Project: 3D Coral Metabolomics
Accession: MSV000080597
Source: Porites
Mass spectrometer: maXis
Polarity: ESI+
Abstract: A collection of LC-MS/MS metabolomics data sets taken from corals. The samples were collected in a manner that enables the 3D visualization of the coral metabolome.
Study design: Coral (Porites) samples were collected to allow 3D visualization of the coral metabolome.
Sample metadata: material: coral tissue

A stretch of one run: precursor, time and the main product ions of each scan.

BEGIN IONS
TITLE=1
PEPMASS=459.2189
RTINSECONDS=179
367.127 7
301.069 7
293.066 7
268.037 9
243.117 7
243.009 7
242.107 12
241.106 100
239.086 8
209.082 8
191.066 8
169.067 9
151.007 8
149.061 9
147.061 9
138.062 7
130.053 9
84.083 11
END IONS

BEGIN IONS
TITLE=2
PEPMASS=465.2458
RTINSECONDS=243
465.248 100
392.077 9
365.232 8
325.116 8
269.161 9
243.083 11
239.182 9
239.154 8
201.052 8
187.076 9
174.026 9
173.079 9
170.975 10
160.092 9
143.082 8
114.042 11
106.067 8
95.049 9
END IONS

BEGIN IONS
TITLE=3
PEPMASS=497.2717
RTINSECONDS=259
497.271 100
495.251 29
479.237 16
360.156 16
343.188 16
341.236 16
341.155 15
313.104 18
305.115 15
294.163 17
268.060 15
266.218 15
259.130 15
242.040 16
241.108 20
238.930 15
226.142 15
98.921 17
END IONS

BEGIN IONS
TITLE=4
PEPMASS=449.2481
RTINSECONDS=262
449.250 100
373.165 27
313.206 26
279.117 25
264.101 33
246.161 25
205.131 27
189.052 25
163.076 26
157.130 26
151.046 30
131.050 44
119.096 31
117.074 54
115.035 26
113.023 25
107.056 24
101.063 25
END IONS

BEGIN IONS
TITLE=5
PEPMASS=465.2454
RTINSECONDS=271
465.246 100
463.228 12
401.066 6
391.214 8
382.150 6
365.783 5
363.210 7
338.123 7
337.127 12
299.085 5
279.166 5
269.102 8
257.195 6
251.009 6
239.091 6
111.050 8
101.058 6
84.959 6
END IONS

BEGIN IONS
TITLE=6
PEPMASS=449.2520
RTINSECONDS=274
449.253 100
447.279 14
447.233 35
446.333 19
307.111 15
286.192 15
220.142 17
217.090 16
188.031 15
151.077 16
139.038 16
137.059 23
125.064 17
123.083 15
121.068 23
117.070 26
105.068 14
101.058 15
END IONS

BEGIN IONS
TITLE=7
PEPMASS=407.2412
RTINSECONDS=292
407.243 100
405.224 26
295.117 18
277.087 12
211.156 12
201.091 14
171.081 14
169.047 11
163.147 12
149.051 15
135.121 14
131.085 16
119.086 14
109.106 14
105.073 31
95.053 12
84.045 11
83.970 13
END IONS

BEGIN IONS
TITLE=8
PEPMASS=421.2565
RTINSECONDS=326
421.253 100
255.953 15
226.812 15
223.096 24
200.818 16
199.105 25
199.067 14
191.181 16
187.071 15
168.038 15
155.084 18
143.091 16
134.991 14
130.074 15
129.069 15
123.048 15
115.039 16
109.063 15
END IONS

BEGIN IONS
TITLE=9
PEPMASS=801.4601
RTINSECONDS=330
527.068 12
449.227 15
437.212 19
435.232 27
434.254 12
433.216 17
423.237 12
422.260 15
421.255 100
419.241 19
417.218 13
417.189 17
406.226 17
405.228 34
403.206 61
389.229 17
324.944 13
293.095 14
END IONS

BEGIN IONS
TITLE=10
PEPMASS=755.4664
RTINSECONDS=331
469.209 7
421.259 6
406.225 6
405.224 6
403.209 7
391.243 36
391.187 6
390.235 15
389.231 100
388.219 12
387.215 69
376.218 10
375.215 26
373.196 7
363.222 7
357.207 5
331.188 6
129.058 5
END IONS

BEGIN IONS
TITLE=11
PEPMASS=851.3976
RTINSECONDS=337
462.254 14
453.167 32
438.193 47
437.244 27
437.189 100
435.228 26
434.200 13
419.243 13
405.216 13
403.220 16
391.258 16
389.667 15
389.236 19
323.187 13
322.930 14
116.898 14
101.060 15
99.084 14
END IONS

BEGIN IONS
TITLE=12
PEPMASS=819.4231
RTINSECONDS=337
817.470 14
816.455 14
465.243 19
453.168 38
438.197 30
437.270 14
437.192 100
421.255 87
420.232 17
418.254 13
407.246 21
405.226 33
304.132 12
295.118 13
252.044 16
179.064 12
97.065 13
93.071 14
END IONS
